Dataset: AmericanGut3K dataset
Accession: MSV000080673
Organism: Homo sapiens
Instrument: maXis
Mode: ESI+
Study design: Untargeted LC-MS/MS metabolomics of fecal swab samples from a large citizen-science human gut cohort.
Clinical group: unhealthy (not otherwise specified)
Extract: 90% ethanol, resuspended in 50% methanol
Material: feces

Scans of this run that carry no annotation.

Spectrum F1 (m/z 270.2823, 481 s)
ms2 <- data.frame(mass = c(227.0593, 233.1542, 251.1960, 253.1552, 270.2793),
  intensity = c(110, 106, 110, 99, 999))

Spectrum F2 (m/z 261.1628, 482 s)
ms2 <- data.frame(mass = c(115.0546, 130.0686, 146.0586, 147.0692, 175.0627, 176.0680, 188.0704, 189.0806),
  intensity = c(31, 40, 49, 131, 999, 114, 210, 79))

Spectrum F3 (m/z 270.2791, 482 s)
ms2 <- data.frame(mass = c(85.0803, 97.1025, 125.9569, 184.8938, 185.0776, 211.0954, 211.8762, 254.2483, 270.2820),
  intensity = c(87, 67, 59, 72, 118, 49, 110, 103, 999))

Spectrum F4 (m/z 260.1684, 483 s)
ms2 <- data.frame(mass = c(146.0576, 147.0647, 175.0620, 176.0650, 186.0538, 188.0724, 189.0752, 190.0785, 200.1064, 258.1461),
  intensity = c(55, 150, 999, 55, 43, 264, 176, 44, 35, 44))

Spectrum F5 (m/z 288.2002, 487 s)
ms2 <- data.frame(mass = c(146.0583, 147.0674, 175.0367, 175.0621, 176.0694, 184.0816, 186.0558, 188.0713, 286.1754, 286.3132),
  intensity = c(143, 200, 113, 999, 295, 72, 180, 412, 210, 223))

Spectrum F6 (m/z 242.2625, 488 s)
ms2 <- data.frame(mass = c(85.0999, 165.9730, 183.0984, 186.0537, 190.8768, 197.1907, 201.1538, 214.9813, 225.0472),
  intensity = c(999, 433, 289, 301, 409, 277, 265, 289, 241))

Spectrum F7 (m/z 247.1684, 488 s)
ms2 <- data.frame(mass = c(124.0866, 143.1630, 175.0568, 189.1070, 205.8795, 247.1704),
  intensity = c(999, 41, 48, 64, 64, 177))

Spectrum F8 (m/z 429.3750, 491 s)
ms2 <- data.frame(mass = c(81.0692, 111.0813, 165.0902, 205.1177, 317.2865, 411.3622, 412.3588, 427.3016, 427.3576, 429.3754),
  intensity = c(171, 123, 614, 136, 123, 999, 144, 500, 246, 686))

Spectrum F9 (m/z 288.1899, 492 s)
ms2 <- data.frame(mass = c(113.0595, 147.0634, 175.0623, 176.0682, 186.0556, 188.0707, 189.0762, 286.1269, 286.1840, 286.3089),
  intensity = c(111, 225, 999, 132, 211, 557, 117, 79, 265, 314))

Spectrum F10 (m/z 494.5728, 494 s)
ms2 <- data.frame(mass = c(99.0844, 122.1046, 123.1170, 161.1365, 200.1172, 251.0416, 268.1757, 270.3210, 283.1807, 494.5659),
  intensity = c(25, 25, 21, 24, 24, 25, 20, 23, 22, 999))

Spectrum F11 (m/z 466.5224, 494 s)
ms2 <- data.frame(mass = c(98.9843, 123.1213, 137.1018, 169.0882, 206.2068, 260.1495, 292.8217, 324.2799, 387.3466, 451.4529),
  intensity = c(641, 846, 897, 871, 871, 769, 820, 769, 999, 641))

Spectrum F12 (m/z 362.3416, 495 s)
ms2 <- data.frame(mass = c(81.0707, 83.0863, 103.0782, 123.0143, 249.2604, 289.2563, 314.0536, 319.8767, 360.3660, 362.3448),
  intensity = c(99, 72, 96, 105, 111, 84, 90, 69, 84, 999))

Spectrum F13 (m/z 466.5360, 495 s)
ms2 <- data.frame(mass = c(80.9776, 97.1003, 107.0840, 224.0744, 299.0472, 304.1474, 371.3123, 448.2407, 463.3551, 466.5403),
  intensity = c(106, 94, 106, 97, 106, 97, 135, 126, 91, 999))

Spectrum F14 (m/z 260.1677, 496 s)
ms2 <- data.frame(mass = c(130.0645, 146.0586, 147.0687, 175.0629, 176.0677, 186.0531, 188.0706, 189.0775, 258.1541, 260.1638),
  intensity = c(8, 18, 16, 144, 21, 9, 31, 26, 7, 999))

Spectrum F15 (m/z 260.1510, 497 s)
ms2 <- data.frame(mass = c(130.0651, 146.0593, 147.0652, 175.0635, 176.0676, 186.0546, 188.0705, 189.0735, 258.1469),
  intensity = c(42, 91, 76, 999, 160, 34, 296, 103, 54))

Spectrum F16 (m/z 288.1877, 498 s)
ms2 <- data.frame(mass = c(85.1038, 147.0641, 160.0724, 171.0626, 175.0633, 176.0712, 186.0552, 188.0682, 286.1653, 286.3044),
  intensity = c(72, 154, 90, 96, 999, 150, 156, 332, 122, 232))

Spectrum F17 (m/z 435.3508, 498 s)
ms2 <- data.frame(mass = c(98.9848, 171.1049, 213.0092, 229.0023, 267.1701, 268.1688, 349.1838, 407.1906, 433.2914, 435.3521),
  intensity = c(999, 75, 224, 119, 92, 75, 95, 75, 187, 150))

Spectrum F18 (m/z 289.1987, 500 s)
ms2 <- data.frame(mass = c(174.0611, 175.0621, 176.0673, 188.0679, 189.0750, 200.1085, 202.0841, 258.9647, 287.1961, 289.1999),
  intensity = c(40, 999, 38, 254, 112, 43, 35, 38, 37, 915))

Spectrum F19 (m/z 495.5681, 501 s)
ms2 <- data.frame(mass = c(87.0436, 98.9840, 119.0877, 215.1375, 219.1391, 241.1340, 323.2243, 457.3499, 493.3364, 495.5713),
  intensity = c(54, 126, 54, 60, 74, 54, 58, 58, 94, 999))

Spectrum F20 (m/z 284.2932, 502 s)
ms2 <- data.frame(mass = c(83.0848, 85.0999, 175.0598, 186.0551, 188.0688, 201.0826, 203.0866, 267.0135, 282.2775, 284.2964),
  intensity = c(40, 50, 73, 104, 54, 38, 45, 45, 37, 999))

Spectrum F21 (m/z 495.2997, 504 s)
ms2 <- data.frame(mass = c(98.9836, 181.0900, 260.2013, 267.1638, 326.0797, 381.2722, 449.3570, 451.3668, 493.3448, 495.3007),
  intensity = c(126, 89, 62, 62, 60, 58, 70, 60, 207, 999))

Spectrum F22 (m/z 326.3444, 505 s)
ms2 <- data.frame(mass = c(98.9856, 110.0787, 122.0828, 282.2838, 284.2936, 285.3087, 303.7774, 319.7131, 324.3315, 326.3406),
  intensity = c(55, 75, 68, 39, 241, 90, 42, 46, 61, 999))

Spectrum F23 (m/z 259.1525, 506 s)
ms2 <- data.frame(mass = c(146.0597, 147.0647, 148.0744, 175.0626, 176.0677, 186.0545, 188.0723, 189.0777, 202.0903, 259.1486),
  intensity = c(76, 84, 41, 999, 59, 118, 356, 108, 42, 142))

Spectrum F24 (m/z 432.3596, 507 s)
ms2 <- data.frame(mass = c(98.9826, 151.0752, 152.0827, 164.0816, 189.0901, 191.1065, 192.1084, 414.3431, 415.3547, 432.3613),
  intensity = c(102, 78, 82, 180, 95, 999, 131, 78, 86, 708))

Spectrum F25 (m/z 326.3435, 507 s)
ms2 <- data.frame(mass = c(83.0865, 84.0701, 95.0901, 131.0865, 133.0857, 198.0476, 266.2874, 284.2951, 285.2996, 324.3361),
  intensity = c(52, 50, 64, 33, 38, 36, 39, 999, 152, 44))

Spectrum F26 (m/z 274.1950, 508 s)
ms2 <- data.frame(mass = c(146.0552, 147.0618, 163.8297, 175.0640, 176.0715, 188.0676, 189.0739, 213.8689, 219.1265, 228.2272),
  intensity = c(111, 111, 82, 999, 126, 473, 158, 82, 88, 88))

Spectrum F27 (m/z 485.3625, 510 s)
ms2 <- data.frame(mass = c(129.1002, 151.0749, 192.0594, 212.0773, 222.8229, 351.3011, 386.8862, 471.3847, 482.5237, 485.3608),
  intensity = c(56, 56, 54, 66, 69, 56, 64, 58, 58, 999))

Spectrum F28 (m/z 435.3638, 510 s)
ms2 <- data.frame(mass = c(98.9841, 164.0823, 188.0854, 191.1061, 197.0155, 213.0022, 215.0087, 268.0893, 433.2993, 433.3573),
  intensity = c(999, 114, 73, 91, 88, 96, 80, 70, 293, 91))

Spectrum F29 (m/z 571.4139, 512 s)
ms2 <- data.frame(mass = c(81.0295, 117.0877, 145.0988, 173.1540, 214.1538, 231.1941, 243.1744, 476.3611, 568.4282, 569.4279),
  intensity = c(452, 338, 428, 933, 652, 416, 347, 359, 999, 413))

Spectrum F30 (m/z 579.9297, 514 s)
ms2 <- data.frame(mass = c(87.0451, 115.1124, 173.1530, 185.1369, 233.1755, 559.4748, 561.5089, 562.4921, 577.4105, 577.4649),
  intensity = c(548, 637, 999, 568, 558, 999, 617, 598, 637, 852))

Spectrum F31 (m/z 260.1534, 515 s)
ms2 <- data.frame(mass = c(130.0669, 146.0591, 147.0682, 174.0585, 175.0625, 176.0666, 187.0589, 188.0693, 189.0742, 258.1478),
  intensity = c(44, 98, 115, 37, 999, 123, 36, 209, 86, 75))

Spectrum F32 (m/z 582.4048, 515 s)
ms2 <- data.frame(mass = c(81.0298, 82.0718, 87.0439, 115.1103, 173.1542, 185.1373, 194.1064, 252.2601, 313.2128, 582.4067),
  intensity = c(162, 78, 157, 121, 83, 104, 94, 92, 79, 999))

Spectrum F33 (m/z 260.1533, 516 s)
ms2 <- data.frame(mass = c(146.0608, 147.0677, 175.0623, 176.0647, 188.0718, 258.1519),
  intensity = c(103, 114, 999, 146, 255, 37))

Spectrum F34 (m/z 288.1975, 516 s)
ms2 <- data.frame(mass = c(146.0578, 175.0633, 176.0602, 186.0545, 187.0609, 188.0693, 189.0772, 286.1805, 286.3054, 288.1950),
  intensity = c(43, 189, 16, 35, 20, 100, 15, 69, 18, 999))

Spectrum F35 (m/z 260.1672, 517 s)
ms2 <- data.frame(mass = c(146.0595, 147.0669, 148.0714, 174.0536, 175.0616, 176.0685, 188.0679, 189.0757, 258.1477, 260.1646),
  intensity = c(13, 9, 5, 6, 217, 16, 40, 11, 12, 999))

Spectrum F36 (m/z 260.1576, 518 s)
ms2 <- data.frame(mass = c(146.0597, 147.0676, 174.0526, 175.0627, 176.0663, 186.0549, 188.0724, 189.0779, 204.0997, 258.1476),
  intensity = c(64, 135, 29, 999, 121, 39, 156, 31, 26, 49))

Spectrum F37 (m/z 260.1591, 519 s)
ms2 <- data.frame(mass = c(146.0598, 147.0685, 175.0624, 176.0667, 186.0549, 188.0707, 189.0724, 200.1112, 258.1488),
  intensity = c(97, 122, 999, 181, 51, 288, 57, 32, 34))

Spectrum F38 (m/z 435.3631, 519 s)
ms2 <- data.frame(mass = c(98.9844, 137.1269, 179.0012, 197.9742, 213.0161, 247.0135, 264.0731, 357.1882, 433.2961, 433.3580),
  intensity = c(999, 97, 83, 63, 89, 80, 66, 66, 153, 71))

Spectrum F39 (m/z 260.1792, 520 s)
ms2 <- data.frame(mass = c(146.0612, 147.0671, 148.0674, 174.0548, 175.0621, 176.0662, 188.0721, 189.0802, 258.1472),
  intensity = c(90, 61, 41, 61, 999, 56, 215, 77, 34))

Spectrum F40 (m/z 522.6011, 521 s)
ms2 <- data.frame(mass = c(177.1685, 221.1520, 270.3196, 300.2918, 401.2950, 491.4170, 508.4168, 520.3838, 520.5859, 522.5975),
  intensity = c(28, 28, 32, 31, 27, 30, 53, 48, 43, 999))

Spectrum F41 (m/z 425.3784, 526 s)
ms2 <- data.frame(mass = c(109.1013, 123.1126, 165.0899, 195.1721, 206.1904, 217.1985, 231.2094, 259.2429, 269.1566, 425.3725),
  intensity = c(256, 168, 276, 145, 151, 212, 261, 209, 145, 999))

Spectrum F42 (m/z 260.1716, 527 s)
ms2 <- data.frame(mass = c(130.0676, 146.0619, 147.0655, 162.0614, 174.0570, 175.0629, 176.0678, 186.0563, 188.0714, 202.0849),
  intensity = c(49, 66, 142, 27, 26, 999, 159, 32, 129, 49))

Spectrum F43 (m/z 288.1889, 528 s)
ms2 <- data.frame(mass = c(146.0607, 147.0681, 175.0626, 176.0672, 186.0549, 188.0715, 189.0784, 202.0859, 286.1843, 286.3109),
  intensity = c(75, 121, 999, 72, 218, 395, 84, 58, 150, 149))

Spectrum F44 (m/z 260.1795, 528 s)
ms2 <- data.frame(mass = c(146.0592, 147.0684, 175.0625, 176.0677, 177.0736, 188.0438, 188.0713, 189.0772, 190.0897, 258.1408),
  intensity = c(56, 76, 999, 59, 32, 43, 162, 40, 25, 49))

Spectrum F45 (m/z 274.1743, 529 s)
ms2 <- data.frame(mass = c(128.9372, 172.0743, 175.0591, 186.0607, 188.0704, 189.0823, 196.8628, 215.0948, 257.0064, 272.2058),
  intensity = c(145, 85, 999, 92, 244, 159, 128, 96, 85, 131))

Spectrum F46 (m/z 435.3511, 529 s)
ms2 <- data.frame(mass = c(98.9844, 116.9966, 194.9988, 196.9791, 197.0155, 199.0089, 205.2067, 229.0008, 267.1701, 433.3007),
  intensity = c(999, 100, 102, 114, 62, 52, 56, 75, 74, 199))

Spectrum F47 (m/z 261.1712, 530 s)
ms2 <- data.frame(mass = c(130.0679, 146.0603, 147.0670, 161.0464, 175.0624, 176.0683, 188.0712, 189.0778, 190.0841, 261.1672),
  intensity = c(33, 130, 145, 31, 932, 169, 125, 67, 30, 999))

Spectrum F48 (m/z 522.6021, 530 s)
ms2 <- data.frame(mass = c(80.0521, 172.9875, 180.0879, 347.2977, 357.2006, 460.3698, 495.2728, 508.0513, 520.4654, 522.5983),
  intensity = c(26, 23, 34, 24, 31, 29, 23, 23, 25, 999))

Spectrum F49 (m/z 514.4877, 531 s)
ms2 <- data.frame(mass = c(97.0995, 212.2230, 224.2345, 448.1442, 479.4682, 496.4859, 497.4796, 512.3756, 512.4954, 514.4850),
  intensity = c(576, 435, 517, 423, 470, 576, 529, 529, 482, 999))

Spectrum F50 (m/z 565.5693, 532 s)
ms2 <- data.frame(mass = c(282.2797, 299.3087, 300.3095, 309.3228, 310.3108, 311.3137, 327.3375, 562.3342, 563.3411, 565.5688),
  intensity = c(637, 136, 60, 116, 655, 128, 115, 75, 54, 999))

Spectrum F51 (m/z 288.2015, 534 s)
ms2 <- data.frame(mass = c(146.0610, 147.0657, 174.0555, 175.0625, 176.0692, 186.0548, 188.0724, 216.0982, 286.1801, 286.3141),
  intensity = c(96, 45, 57, 999, 170, 164, 132, 45, 302, 186))

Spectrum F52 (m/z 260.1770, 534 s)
ms2 <- data.frame(mass = c(146.0618, 147.0667, 162.0555, 175.0622, 176.0673, 188.0687, 189.0784, 200.1055, 231.0239),
  intensity = c(37, 161, 31, 999, 96, 283, 37, 29, 35))

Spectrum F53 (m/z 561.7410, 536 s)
ms2 <- data.frame(mass = c(281.2988, 282.2798, 283.2837, 299.3050, 309.3280, 310.3123, 311.3077, 327.3375, 559.3762, 559.4735),
  intensity = c(140, 999, 73, 119, 128, 988, 63, 123, 128, 85))

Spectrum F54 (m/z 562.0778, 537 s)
ms2 <- data.frame(mass = c(281.2916, 282.2791, 283.2815, 299.3034, 309.3284, 310.3096, 311.3166, 327.3360, 559.3860, 560.3884),
  intensity = c(114, 933, 134, 135, 118, 999, 83, 68, 82, 90))

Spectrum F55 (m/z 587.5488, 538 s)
ms2 <- data.frame(mass = c(175.1345, 264.2632, 278.2946, 282.2775, 338.2334, 396.2581, 489.3876, 550.5225, 586.0423, 587.5539),
  intensity = c(136, 101, 98, 88, 111, 96, 88, 103, 111, 999))

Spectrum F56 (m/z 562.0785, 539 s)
ms2 <- data.frame(mass = c(281.2945, 282.2787, 283.2825, 299.3057, 309.3276, 310.3105, 311.3159, 327.3376, 559.3811, 560.3852),
  intensity = c(142, 915, 101, 121, 122, 999, 49, 91, 54, 56))

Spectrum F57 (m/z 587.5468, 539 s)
ms2 <- data.frame(mass = c(119.0900, 191.1421, 282.2818, 404.3697, 548.5312, 558.0118, 571.4697, 573.4749, 586.0389, 587.5513),
  intensity = c(57, 64, 62, 90, 66, 56, 100, 79, 80, 999))

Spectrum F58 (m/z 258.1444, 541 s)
ms2 <- data.frame(mass = c(146.0577, 147.0666, 162.0551, 174.0557, 175.0629, 176.0706, 186.0560, 188.0710, 189.0789, 202.0854),
  intensity = c(88, 180, 44, 99, 999, 130, 231, 247, 55, 69))

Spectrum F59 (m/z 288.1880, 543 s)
ms2 <- data.frame(mass = c(142.0681, 147.0666, 175.0635, 176.0654, 186.0553, 187.0564, 188.0709, 189.0756, 286.1803, 286.3052),
  intensity = c(71, 57, 999, 173, 61, 82, 213, 112, 281, 155))

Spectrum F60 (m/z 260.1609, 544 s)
ms2 <- data.frame(mass = c(146.0573, 147.0670, 175.0620, 176.0681, 188.0693, 189.0778, 260.1638),
  intensity = c(5, 20, 129, 18, 28, 16, 999))

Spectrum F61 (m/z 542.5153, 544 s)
ms2 <- data.frame(mass = c(95.0845, 191.0815, 252.2669, 253.2726, 270.2791, 282.2813, 524.4984, 525.5031, 540.5330, 542.5176),
  intensity = c(114, 79, 134, 236, 450, 164, 408, 208, 116, 999))

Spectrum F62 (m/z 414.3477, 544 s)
ms2 <- data.frame(mass = c(95.0849, 150.0699, 151.0766, 191.1056, 205.1204, 238.1468, 319.2540, 412.2332, 412.3638, 414.3498),
  intensity = c(89, 161, 494, 319, 80, 100, 72, 78, 86, 999))

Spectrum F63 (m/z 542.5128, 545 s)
ms2 <- data.frame(mass = c(175.0620, 238.2506, 252.2696, 270.2773, 506.4987, 507.4906, 524.5033, 525.5060, 540.5344, 542.5181),
  intensity = c(67, 75, 79, 327, 227, 91, 462, 232, 221, 999))

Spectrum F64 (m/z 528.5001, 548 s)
ms2 <- data.frame(mass = c(101.0727, 160.0760, 177.1072, 221.0218, 238.2504, 256.2631, 510.4876, 511.4868, 512.4968, 528.5011),
  intensity = c(143, 388, 143, 128, 160, 214, 999, 368, 120, 805))

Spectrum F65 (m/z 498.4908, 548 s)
ms2 <- data.frame(mass = c(87.0410, 98.9861, 256.2662, 270.2761, 271.2824, 480.4781, 481.4674, 495.5681, 496.5752, 498.4874),
  intensity = c(153, 206, 101, 291, 94, 645, 273, 999, 352, 459))

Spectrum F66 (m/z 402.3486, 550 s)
ms2 <- data.frame(mass = c(136.0518, 137.0595, 138.0647, 150.0663, 159.0759, 163.0742, 177.0910, 191.1045, 400.3157, 402.3490),
  intensity = c(72, 160, 102, 36, 24, 43, 231, 21, 26, 999))

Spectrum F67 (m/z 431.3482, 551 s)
ms2 <- data.frame(mass = c(98.9852, 151.0741, 165.0547, 165.0919, 167.0696, 177.0909, 191.1054, 207.1003, 429.3725, 431.3509),
  intensity = c(427, 184, 359, 243, 754, 157, 179, 175, 425, 999))

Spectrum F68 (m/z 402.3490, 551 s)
ms2 <- data.frame(mass = c(136.0509, 137.0582, 138.0667, 150.0656, 163.0756, 177.0899, 178.0976, 191.1096, 400.2754, 402.3490),
  intensity = c(86, 193, 92, 59, 54, 225, 27, 48, 33, 999))

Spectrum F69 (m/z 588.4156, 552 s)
ms2 <- data.frame(mass = c(117.0919, 146.0936, 175.1314, 215.1461, 273.1862, 284.9722, 334.2544, 348.2591, 572.4664, 586.4326),
  intensity = c(999, 196, 260, 351, 283, 242, 178, 192, 233, 205))

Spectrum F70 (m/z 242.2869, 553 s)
ms2 <- data.frame(mass = c(85.1007, 95.0839, 169.0995, 242.2845),
  intensity = c(117, 30, 30, 999))

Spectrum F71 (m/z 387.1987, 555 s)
ms2 <- data.frame(mass = c(90.0659, 129.1084, 206.8443, 215.1720, 304.0275, 341.1909, 342.1514, 385.2549, 385.3378, 387.1960),
  intensity = c(96, 73, 130, 78, 73, 117, 75, 384, 119, 999))

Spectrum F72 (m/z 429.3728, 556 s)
ms2 <- data.frame(mass = c(149.0964, 165.0504, 165.0899, 166.0901, 167.0702, 168.0738, 177.0893, 191.1064, 427.3005, 429.3749),
  intensity = c(135, 187, 778, 199, 211, 173, 139, 201, 673, 999))

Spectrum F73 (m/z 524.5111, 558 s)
ms2 <- data.frame(mass = c(190.8990, 242.2487, 262.2501, 282.2703, 435.3164, 506.4883, 507.5029, 522.4580, 522.5962, 524.5034),
  intensity = c(61, 40, 65, 34, 40, 158, 37, 30, 999, 72))

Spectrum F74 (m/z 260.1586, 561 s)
ms2 <- data.frame(mass = c(118.0648, 146.0585, 147.0682, 148.0677, 174.0524, 175.0625, 176.0663, 188.0700, 189.0777, 258.1519),
  intensity = c(42, 69, 139, 34, 31, 999, 148, 229, 51, 41))

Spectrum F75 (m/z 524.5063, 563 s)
ms2 <- data.frame(mass = c(190.9025, 242.2500, 264.2743, 282.2796, 290.8281, 506.4952, 507.4996, 522.3033, 522.5064, 522.5969),
  intensity = c(53, 59, 41, 77, 25, 109, 53, 25, 25, 999))

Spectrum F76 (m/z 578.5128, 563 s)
ms2 <- data.frame(mass = c(211.1483, 228.1819, 334.2516, 408.3166, 517.5164, 575.3960, 576.4147, 576.4936, 576.8677, 578.5205),
  intensity = c(118, 83, 96, 96, 85, 217, 107, 160, 107, 999))

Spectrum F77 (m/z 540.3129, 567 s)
ms2 <- data.frame(mass = c(252.2663, 270.2795, 272.2672, 282.2788, 524.5035, 525.5143, 537.5336, 537.5807, 538.5396, 540.3063),
  intensity = c(240, 698, 167, 983, 999, 291, 277, 932, 347, 232))

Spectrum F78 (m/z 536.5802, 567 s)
ms2 <- data.frame(mass = c(133.0888, 223.0094, 262.2505, 282.2786, 283.2823, 284.2914, 299.3044, 518.4973, 534.4825, 536.5768),
  intensity = c(60, 89, 138, 430, 149, 86, 95, 67, 160, 999))

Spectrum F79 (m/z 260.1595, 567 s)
ms2 <- data.frame(mass = c(146.0588, 147.0676, 161.0447, 172.0725, 175.0623, 176.0661, 186.0568, 188.0708, 189.0759, 258.2588),
  intensity = c(80, 145, 38, 41, 999, 116, 49, 253, 48, 30))

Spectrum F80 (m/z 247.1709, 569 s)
ms2 <- data.frame(mass = c(83.0596, 124.0854, 149.0895, 165.1061, 166.1062, 176.0557, 229.1527),
  intensity = c(77, 999, 38, 74, 56, 70, 43))

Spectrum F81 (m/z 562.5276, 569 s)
ms2 <- data.frame(mass = c(252.2787, 282.2787, 310.3087, 311.3124, 526.4956, 544.5034, 545.5168, 559.3790, 560.3785, 560.5093),
  intensity = c(282, 999, 870, 294, 282, 306, 388, 897, 933, 294))

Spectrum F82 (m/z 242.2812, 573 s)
ms2 <- data.frame(mass = c(85.1004, 183.1168, 209.8993, 242.2842),
  intensity = c(178, 38, 60, 999))

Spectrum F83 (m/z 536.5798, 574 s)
ms2 <- data.frame(mass = c(256.2611, 281.2951, 282.2764, 283.2824, 284.2910, 402.0521, 478.7303, 520.5170, 534.5182, 536.5761),
  intensity = c(48, 107, 341, 80, 110, 43, 47, 50, 48, 999))

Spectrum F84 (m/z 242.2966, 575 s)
ms2 <- data.frame(mass = c(85.1005, 111.1141, 172.0778, 175.0618, 181.1190, 201.0545, 205.1962, 224.1705),
  intensity = c(999, 181, 212, 142, 173, 181, 291, 173))

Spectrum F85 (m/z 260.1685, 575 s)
ms2 <- data.frame(mass = c(146.0601, 147.0670, 161.0493, 174.0540, 175.0620, 176.0665, 186.0560, 188.0716, 189.0818, 260.1646),
  intensity = c(23, 23, 8, 15, 175, 29, 12, 25, 10, 999))

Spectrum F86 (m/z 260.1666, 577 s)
ms2 <- data.frame(mass = c(117.0700, 130.0634, 146.0596, 147.0664, 174.0570, 175.0617, 176.0656, 188.0692, 189.0733, 260.1641),
  intensity = c(8, 7, 11, 16, 10, 195, 19, 40, 19, 999))

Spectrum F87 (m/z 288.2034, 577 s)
ms2 <- data.frame(mass = c(133.0475, 146.0619, 147.0669, 161.0466, 175.0629, 188.0709, 271.1400, 286.1107, 286.1808, 286.3170),
  intensity = c(74, 114, 207, 72, 999, 542, 68, 133, 529, 186))

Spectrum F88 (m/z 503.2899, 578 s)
ms2 <- data.frame(mass = c(104.0408, 244.1332, 274.1720, 399.2346, 400.2334, 419.9854, 450.7137, 457.2589, 501.3079, 501.3497),
  intensity = c(365, 338, 338, 702, 378, 365, 486, 540, 419, 999))

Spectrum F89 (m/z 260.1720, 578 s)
ms2 <- data.frame(mass = c(133.0542, 146.0582, 147.0662, 175.0625, 176.0659, 186.0551, 188.0695, 189.0802, 190.0919, 202.0853),
  intensity = c(67, 135, 115, 999, 185, 103, 187, 77, 35, 60))

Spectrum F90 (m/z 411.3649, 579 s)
ms2 <- data.frame(mass = c(83.0854, 121.1008, 135.1127, 150.1366, 243.1815, 301.0432, 349.2298, 391.3459, 409.2630, 411.3601),
  intensity = c(87, 127, 82, 72, 80, 75, 90, 100, 75, 999))

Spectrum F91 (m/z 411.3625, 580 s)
ms2 <- data.frame(mass = c(77.0057, 78.0482, 83.0882, 123.1153, 147.1091, 149.1390, 162.1859, 325.2600, 371.1750, 411.3653),
  intensity = c(85, 97, 91, 100, 91, 91, 91, 121, 146, 999))

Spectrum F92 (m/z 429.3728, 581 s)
ms2 <- data.frame(mass = c(135.1146, 163.1103, 165.0916, 166.0938, 175.1109, 177.0900, 205.1207, 219.1348, 427.3004, 429.3748),
  intensity = c(81, 114, 999, 91, 105, 180, 80, 96, 569, 873))

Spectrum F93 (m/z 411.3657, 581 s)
ms2 <- data.frame(mass = c(101.0718, 102.0970, 161.1301, 177.1303, 217.1935, 293.1458, 409.2666, 409.3293, 409.3712, 411.3618),
  intensity = c(71, 63, 59, 63, 66, 73, 87, 80, 61, 999))

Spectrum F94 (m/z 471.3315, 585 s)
ms2 <- data.frame(mass = c(128.0498, 132.9839, 267.1522, 302.1952, 410.2353, 428.0513, 451.3636, 468.4038, 468.5588, 471.3325),
  intensity = c(51, 50, 40, 43, 66, 53, 38, 58, 41, 999))

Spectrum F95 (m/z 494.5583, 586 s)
ms2 <- data.frame(mass = c(116.9950, 133.0788, 242.2801, 244.2967, 253.1853, 297.1434, 332.8173, 369.9200, 435.3716, 494.5643),
  intensity = c(19, 12, 20, 16, 14, 14, 14, 12, 12, 999))

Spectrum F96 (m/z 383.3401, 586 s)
ms2 <- data.frame(mass = c(87.0459, 109.1039, 145.0844, 172.0451, 187.1241, 199.1230, 213.1369, 338.3335, 381.2575, 383.3439),
  intensity = c(130, 62, 56, 58, 342, 75, 124, 73, 87, 999))

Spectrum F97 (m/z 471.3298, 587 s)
ms2 <- data.frame(mass = c(137.0577, 189.0531, 206.8727, 233.0341, 237.1038, 313.1188, 341.8163, 423.3274, 428.3188, 471.3261),
  intensity = c(66, 68, 73, 61, 58, 58, 73, 58, 63, 999))

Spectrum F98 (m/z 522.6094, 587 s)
ms2 <- data.frame(mass = c(147.1175, 240.2679, 261.1613, 270.2790, 284.2961, 286.2794, 405.7967, 508.5163, 520.2654, 520.5884),
  intensity = c(333, 244, 276, 512, 991, 292, 284, 999, 268, 568))

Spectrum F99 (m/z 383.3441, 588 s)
ms2 <- data.frame(mass = c(87.0427, 186.1169, 187.1233, 188.1314, 213.1406, 321.2051, 368.3158, 381.2003, 381.2637, 383.3432),
  intensity = c(46, 159, 235, 41, 32, 54, 40, 38, 39, 999))

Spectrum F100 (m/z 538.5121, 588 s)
ms2 <- data.frame(mass = c(89.0599, 264.2675, 265.2761, 282.2790, 283.2880, 284.2990, 507.8198, 520.5070, 521.5142, 536.5802),
  intensity = c(139, 999, 259, 291, 137, 129, 142, 569, 226, 740))

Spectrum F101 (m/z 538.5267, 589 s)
ms2 <- data.frame(mass = c(253.2655, 264.2693, 282.2813, 283.2859, 507.8195, 520.5110, 521.5092, 535.3307, 536.5726, 536.6087),
  intensity = c(112, 999, 436, 183, 112, 633, 290, 143, 545, 277))

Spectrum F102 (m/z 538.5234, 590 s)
ms2 <- data.frame(mass = c(252.2704, 264.2687, 265.2796, 281.2989, 284.2932, 502.4972, 520.5049, 521.5098, 536.5796, 536.6133),
  intensity = c(274, 392, 315, 168, 236, 189, 999, 321, 622, 354))

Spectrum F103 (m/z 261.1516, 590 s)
ms2 <- data.frame(mass = c(134.0601, 146.0613, 147.0665, 175.0627, 176.0676, 188.0705, 189.0761, 200.1096, 200.8576, 201.2512),
  intensity = c(46, 96, 100, 999, 181, 301, 105, 55, 46, 44))

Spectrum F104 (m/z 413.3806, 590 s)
ms2 <- data.frame(mass = c(85.0300, 109.0642, 113.0598, 137.1346, 163.1108, 191.1406, 222.1321, 411.1915, 411.3057, 413.3766),
  intensity = c(101, 169, 101, 85, 114, 114, 98, 221, 143, 999))

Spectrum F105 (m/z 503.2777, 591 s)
ms2 <- data.frame(mass = c(165.0919, 256.2935, 374.2367, 399.2415, 411.2613, 445.3180, 457.2813, 458.2782, 477.7208, 501.3411),
  intensity = c(491, 473, 544, 456, 526, 421, 999, 561, 614, 789))

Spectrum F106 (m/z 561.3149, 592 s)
ms2 <- data.frame(mass = c(101.0954, 282.2796, 301.1255, 458.2792, 463.5169, 513.4402, 515.3172, 559.3073, 559.3831, 559.5079),
  intensity = c(193, 349, 120, 156, 127, 127, 153, 116, 999, 280))

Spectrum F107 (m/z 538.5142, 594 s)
ms2 <- data.frame(mass = c(264.2700, 265.2710, 281.2951, 282.2796, 283.2727, 289.2935, 296.2932, 520.5099, 521.5178, 538.5221),
  intensity = c(999, 206, 112, 791, 159, 117, 129, 531, 213, 402))

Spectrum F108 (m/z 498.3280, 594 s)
ms2 <- data.frame(mass = c(135.0244, 261.1703, 377.1849, 494.5642, 495.2430, 495.3099, 495.4061, 495.5042, 495.5717, 496.5695),
  intensity = c(66, 79, 59, 79, 126, 70, 56, 74, 999, 138))

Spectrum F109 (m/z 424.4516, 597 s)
ms2 <- data.frame(mass = c(121.0618, 138.1767, 200.2044, 206.1130, 227.2009, 253.1133, 263.8756, 377.3017, 409.1715, 424.4551),
  intensity = c(53, 61, 66, 37, 45, 53, 54, 50, 60, 999))

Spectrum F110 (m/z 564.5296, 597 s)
ms2 <- data.frame(mass = c(264.2669, 265.2713, 282.2806, 529.5258, 546.5289, 547.5306, 561.3196, 562.3316, 562.5092, 562.5795),
  intensity = c(999, 297, 393, 164, 799, 503, 905, 470, 387, 184))

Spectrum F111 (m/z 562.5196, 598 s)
ms2 <- data.frame(mass = c(252.2691, 282.2759, 310.3134, 515.3241, 546.5198, 559.3772, 559.5224, 560.3854, 560.5125, 562.5126),
  intensity = c(261, 470, 321, 265, 370, 999, 348, 573, 447, 834))

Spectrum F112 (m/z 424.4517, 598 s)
ms2 <- data.frame(mass = c(90.9808, 172.1713, 190.8978, 193.0266, 200.1998, 242.2799, 244.1346, 368.4327, 379.2940, 424.4478),
  intensity = c(35, 42, 23, 30, 39, 27, 25, 24, 26, 999))

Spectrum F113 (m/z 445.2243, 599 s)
ms2 <- data.frame(mass = c(81.0688, 90.9746, 127.0871, 307.1892, 399.2361, 400.2430, 442.3310, 443.2444, 443.2993, 443.3369),
  intensity = c(157, 92, 174, 125, 244, 109, 92, 103, 603, 999))

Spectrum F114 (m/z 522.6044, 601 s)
ms2 <- data.frame(mass = c(118.0874, 190.8983, 261.1742, 270.3090, 282.2777, 298.3117, 311.1403, 355.2499, 520.3693, 520.5035),
  intensity = c(636, 709, 581, 999, 472, 509, 527, 618, 490, 745))

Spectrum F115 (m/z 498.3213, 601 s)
ms2 <- data.frame(mass = c(87.0457, 187.1459, 242.2950, 348.3204, 457.3262, 494.5657, 495.3238, 495.5683, 496.2509, 496.5723),
  intensity = c(112, 46, 49, 42, 68, 58, 53, 999, 49, 268))

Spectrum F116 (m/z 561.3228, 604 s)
ms2 <- data.frame(mass = c(81.0719, 131.0709, 131.0883, 491.0618, 501.3934, 515.3191, 559.3818, 559.5179, 559.5567, 561.3244),
  intensity = c(79, 101, 103, 87, 82, 125, 999, 256, 166, 738))

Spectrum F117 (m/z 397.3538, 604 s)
ms2 <- data.frame(mass = c(131.0773, 161.0273, 172.0378, 186.1151, 187.1225, 226.9495, 227.0315, 353.2320, 395.2057, 397.3572),
  intensity = c(88, 117, 111, 149, 88, 199, 108, 85, 144, 999))

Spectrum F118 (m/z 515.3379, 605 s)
ms2 <- data.frame(mass = c(209.1129, 262.2366, 304.2862, 319.3083, 321.3178, 345.2446, 387.1606, 500.5089, 512.4226, 513.5049),
  intensity = c(226, 296, 261, 999, 208, 269, 261, 322, 269, 313))
